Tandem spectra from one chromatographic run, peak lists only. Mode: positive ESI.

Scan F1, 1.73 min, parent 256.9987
257.0015 [100]
173.1315 [39]
196.9157 [39]
240.1455 [39]
57.0716 [20]

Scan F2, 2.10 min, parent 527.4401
527.4463 [100]
527.4333 [95]
527.4398 [95]
386.2729 [26]
386.2812 [21]
59.0687 [16]
385.2739 [16]
386.2924 [16]
59.0600 [10]
386.2590 [10]
494.3086 [10]
510.4079 [10]

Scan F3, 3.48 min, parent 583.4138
583.4104 [100]
565.3996 [16]
508.3741 [12]
125.0992 [8]
443.3071 [8]
479.2348 [8]
523.2307 [8]
523.2081 [4]
539.2687 [4]

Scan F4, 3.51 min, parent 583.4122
583.4110 [100]
565.3934 [19]
565.4035 [19]
479.2291 [12]
485.3542 [12]

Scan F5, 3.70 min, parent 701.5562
701.5499 [100]
701.5610 [52]
684.3855 [10]
684.5370 [10]
59.0602 [5]
192.9980 [5]
639.9236 [5]
640.8031 [5]
641.8013 [5]
642.3205 [5]
659.2824 [5]
660.2731 [5]
670.5802 [5]

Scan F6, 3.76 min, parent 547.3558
547.3575 [100]
547.3476 [83]
524.3823 [13]
488.2625 [8]
524.3500 [8]
59.0666 [4]
105.1091 [4]

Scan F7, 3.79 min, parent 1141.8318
1141.8420 [100]
1141.8230 [94]
661.3925 [7]
857.4059 [7]
873.9424 [7]
999.6660 [7]
1018.7823 [7]
1020.1356 [7]
1036.2368 [7]
1051.9921 [7]
1059.3600 [7]
1070.7260 [7]
1077.5933 [7]
1078.9248 [7]
1079.7603 [7]
1080.1364 [7]

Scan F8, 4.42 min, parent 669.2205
669.2195 [100]
59.0644 [23]
609.1956 [11]

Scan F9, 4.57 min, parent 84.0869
57.0801 [100]
68.0624 [100]

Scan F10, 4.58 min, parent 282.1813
282.1789 [100]
196.9177 [39]
223.1029 [39]
247.2386 [39]
69.0768 [20]
265.2180 [20]
265.2525 [20]
266.0216 [20]

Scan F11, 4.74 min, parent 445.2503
445.2491 [100]
59.0666 [80]
59.0612 [61]
429.0877 [61]
341.0100 [39]
59.0905 [20]
60.0720 [20]

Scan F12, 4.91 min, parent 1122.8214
1122.8147 [100]
1122.8052 [95]
1122.8241 [89]
282.1864 [5]
1092.5884 [5]
1092.8966 [5]
1093.5039 [5]
1104.6378 [5]
1105.6335 [5]
1113.3046 [5]
1119.3044 [5]
1120.2737 [5]

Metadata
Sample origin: Homo sapiens
Study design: Plasma lipidomics of women with cervical intraepithelial neoplasia grades 1 and 2/3, cervical cancer, and healthy controls. The study asks how plasma lipids change along progression from normal to precancer to cancer.
Preparation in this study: Plasma lipid extraction; UPLC (ACQUITY H-Class) coupled to TripleTOF 5600 mass spectrometer.
Material: plasma
Clinical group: cervical cancer
Title: Comparable plasma lipid changes in patients with high-grade cervical intraepithelial neoplasia and patients with cervical cancer
